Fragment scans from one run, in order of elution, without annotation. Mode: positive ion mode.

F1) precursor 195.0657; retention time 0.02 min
138.0377 (999), 110.0387 (341), 123.0121 (268), 195.0651 (174), 83.0238 (135), 132.9291 (122), 150.9417 (117), 72.8980 (82), 70.0258 (81), 109.0076 (78), 98.0255 (69), 154.0469 (66), 70.9185 (56), 69.0055 (54), 139.0404 (42), 142.9262 (38), 124.0826 (38), 98.9404 (34)

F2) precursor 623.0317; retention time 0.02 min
540.0038 (999), 623.0319 (774), 477.9851 (370), 558.0149 (314), 475.9888 (249), 393.9623 (245), 455.9818 (236), 413.9694 (159), 415.9664 (138), 331.9426 (131), 541.0064 (97), 351.9502 (87), 289.9291 (82), 457.9799 (58), 353.9458 (55), 290.9144 (53), 373.9557 (51), 269.9211 (50), 291.9242 (48), 287.9331 (46), 125.9616 (44), 395.9593 (43)

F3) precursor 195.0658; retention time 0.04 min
138.0377 (999), 110.0387 (297), 195.0652 (254), 123.0120 (213), 83.0241 (95), 132.9287 (95), 150.9424 (73), 154.0464 (61), 109.0071 (49), 70.0264 (44), 139.0408 (44), 72.8976 (41)

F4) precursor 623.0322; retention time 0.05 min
540.0033 (999), 623.0314 (754), 477.9846 (403), 558.0144 (327), 475.9888 (253), 393.9621 (239), 455.9823 (203), 413.9698 (153), 331.9424 (134), 415.9654 (128), 351.9497 (89), 541.0056 (83), 289.9293 (69), 457.9786 (65), 353.9459 (52), 287.9319 (50), 329.9471 (49), 333.9377 (48), 373.9548 (47), 395.9585 (46), 269.9216 (45), 290.9134 (42)

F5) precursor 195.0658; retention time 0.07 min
138.0377 (999), 110.0391 (273), 195.0652 (214), 123.0121 (170), 132.9286 (86), 150.9417 (84), 83.0237 (71), 154.0473 (56), 109.0079 (42), 70.0260 (36), 139.0415 (35), 98.0251 (31)

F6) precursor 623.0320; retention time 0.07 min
540.0037 (999), 623.0320 (786), 477.9850 (387), 558.0146 (366), 393.9631 (242), 475.9888 (219), 455.9822 (204), 413.9697 (176), 415.9653 (152), 331.9429 (131), 541.0048 (93), 351.9505 (86), 289.9298 (81), 457.9774 (65), 353.9456 (51), 290.9135 (47), 395.9590 (46), 329.9467 (45), 373.9543 (45), 125.9604 (44), 311.9360 (43), 287.9326 (42)

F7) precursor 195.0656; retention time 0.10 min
138.0376 (999), 110.0393 (305), 195.0652 (268), 123.0121 (182), 83.0235 (112), 132.9294 (94), 150.9422 (85), 154.0475 (61), 139.0409 (51), 109.0070 (43), 70.0261 (39), 98.0255 (39)

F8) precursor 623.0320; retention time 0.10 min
540.0038 (999), 623.0324 (777), 477.9851 (400), 558.0153 (340), 393.9623 (254), 475.9898 (236), 455.9816 (204), 413.9691 (151), 331.9415 (144), 415.9652 (132), 541.0059 (91), 351.9487 (89), 289.9297 (77), 457.9787 (62), 373.9549 (54), 353.9453 (51), 269.9220 (51), 329.9465 (50), 333.9403 (47), 290.9140 (46), 287.9326 (45), 291.9254 (44)

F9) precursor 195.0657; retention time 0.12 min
138.0377 (999), 110.0387 (283), 195.0653 (226), 123.0122 (175), 132.9289 (87), 83.0239 (84), 150.9427 (77), 154.0455 (44), 109.0066 (41), 70.0260 (34), 72.8982 (32), 124.0819 (32), 98.0252 (31)

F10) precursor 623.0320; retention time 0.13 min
540.0034 (999), 623.0319 (735), 477.9840 (398), 558.0145 (298), 393.9623 (246), 475.9890 (224), 455.9823 (208), 413.9698 (152), 415.9655 (139), 331.9427 (113), 351.9496 (102), 541.0060 (89), 289.9291 (88), 457.9787 (65), 353.9445 (56), 290.9121 (53), 395.9583 (49), 287.9327 (45), 373.9542 (45), 291.9255 (45), 311.9343 (44), 269.9214 (41)

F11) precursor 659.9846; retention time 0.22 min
219.0630 (999), 191.0544 (843), 268.9009 (328), 657.3344 (248), 186.9743 (234), 164.9059 (215), 268.9821 (178), 515.2543 (159), 104.9598 (147), 658.3198 (140), 657.2664 (134), 200.0188 (122), 175.0946 (112), 490.1998 (105), 350.9062 (102), 373.1462 (94), 555.2080 (93), 220.0647 (88), 220.9973 (84), 254.9675 (83), 529.2635 (83), 290.1063 (82)

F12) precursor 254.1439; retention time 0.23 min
195.0908 (999), 167.0929 (347), 125.0408 (242), 98.0257 (127), 196.0939 (80), 194.1063 (67), 254.1436 (67), 70.0258 (36), 122.0659 (35)

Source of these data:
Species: Paenibacillus
Acquired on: impact HD
Time: 48 h
Medium: BHI
Material: bacterial culture extract
Treatment: coffee extract
Title: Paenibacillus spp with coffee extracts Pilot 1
